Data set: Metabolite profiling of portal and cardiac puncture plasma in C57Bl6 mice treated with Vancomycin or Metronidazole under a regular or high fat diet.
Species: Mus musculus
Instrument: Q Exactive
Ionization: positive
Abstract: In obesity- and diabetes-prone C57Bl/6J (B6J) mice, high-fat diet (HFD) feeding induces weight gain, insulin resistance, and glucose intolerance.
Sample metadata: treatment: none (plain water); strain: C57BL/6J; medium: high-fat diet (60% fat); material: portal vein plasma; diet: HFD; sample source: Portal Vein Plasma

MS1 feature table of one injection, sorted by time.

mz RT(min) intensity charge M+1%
133.085 1.96 2.0e5 - -
73.064 1.96 1.8e5 - -
682.121 1.97 9.9e5 1 68
647.153 1.97 4.3e5 1 43
87.080 1.97 3.3e5 - -
105.090 1.97 3.2e5 - -
262.178 1.97 3.1e5 - -
728.163 1.97 3.1e5 - -
646.144 1.97 2.5e5 - -
131.117 1.97 1.7e5 - -
207.158 1.97 1.5e6 1 11
300.199 1.97 6.0e5 - -
141.000 1.97 4.4e5 - -
269.184 1.97 4.0e5 - -
219.021 1.97 3.3e5 - -
131.106 1.97 2.4e5 - -
83.060 1.97 9.6e5 - -
130.049 1.97 2.4e5 - -
274.076 1.98 9.8e5 1 12
286.210 1.98 5.8e5 1 18
140.106 1.98 4.3e5 1 11
332.329 1.98 3.0e5 1 24
206.065 1.98 1.5e5 - -
369.349 1.98 1.1e6 1 31
232.068 1.98 2.1e5 - -
285.088 1.98 1.8e5 - -
137.070 1.98 1.7e5 - -
244.062 1.99 1.0e6 - -
344.225 1.99 2.9e5 - -
261.089 2.00 1.6e5 - -
338.048 2.01 1.2e6 - -
340.045 2.01 9.1e5 - -
336.051 2.01 6.1e5 - -
179.040 2.01 3.8e5 - -
177.043 2.01 3.7e5 - -
174.050 2.01 3.0e5 - -
217.055 2.01 2.7e5 - -
283.048 2.01 2.5e5 - -
713.061 2.01 1.2e6 1 12
444.054 2.01 6.8e5 - -
709.067 2.01 5.1e5 - -
448.048 2.01 4.9e5 - -
287.042 2.01 2.9e5 - -
442.057 2.01 2.8e5 - -
711.064 2.02 1.1e6 1 10
446.051 2.02 7.5e5 - -
499.054 2.02 5.8e5 - -
285.045 2.02 4.5e5 - -
497.057 2.02 4.2e5 - -
501.051 2.02 4.1e5 - -
391.051 2.02 3.0e5 - -
393.048 2.02 2.7e5 - -
450.045 2.02 2.1e5 - -
503.048 2.02 2.0e5 - -
240.151 2.02 1.6e5 - -
102.127 2.02 7.3e5 1 7
717.055 2.02 5.4e5 - -
139.122 2.02 3.3e5 - -
719.052 2.02 2.7e5 - -
256.174 2.02 4.8e5 - -
184.985 2.04 2.5e5 - -
123.080 2.05 1.4e6 - -
100.111 2.05 1.6e5 - -
232.153 2.05 1.1e6 - -
143.154 2.05 3.4e5 - -
167.153 2.05 3.2e5 - -
460.266 2.05 2.8e5 1 32
171.185 2.06 3.8e5 1 13
74.096 2.07 2.9e6 - -
130.060 2.08 4.4e5 - -
85.039 2.08 2.3e5 - -
240.179 2.17 1.9e5 - -
624.442 2.19 2.0e5 1 35
225.998 2.24 1.0e6 1 10
333.188 2.25 4.2e5 - -
371.121 2.28 4.6e5 - -
372.125 2.28 1.3e6 1 18
389.151 2.28 2.1e5 - -
144.981 2.29 4.7e5 - -
146.980 2.29 2.8e5 - -
417.182 2.29 1.7e5 1 20
195.075 2.29 2.4e5 - -
112.075 2.29 1.7e5 - -
248.147 2.30 2.6e5 - -
380.334 2.30 2.4e5 1 24
244.080 2.30 1.7e5 - -
291.178 2.30 4.7e5 1 17
373.137 2.30 2.7e5 1 25
336.235 2.30 1.9e5 - -
544.226 2.30 1.9e5 1 36
313.160 2.30 1.8e5 - -
391.147 2.30 1.7e5 1 27
355.124 2.30 1.6e5 - -
315.131 2.31 6.4e5 1 19
205.106 2.31 4.7e5 - -
150.091 2.31 4.5e5 - -
172.169 2.31 1.8e5 - -
273.252 2.31 1.6e6 1 16
173.116 2.31 1.5e6 1 9
155.106 2.31 1.1e6 1 8
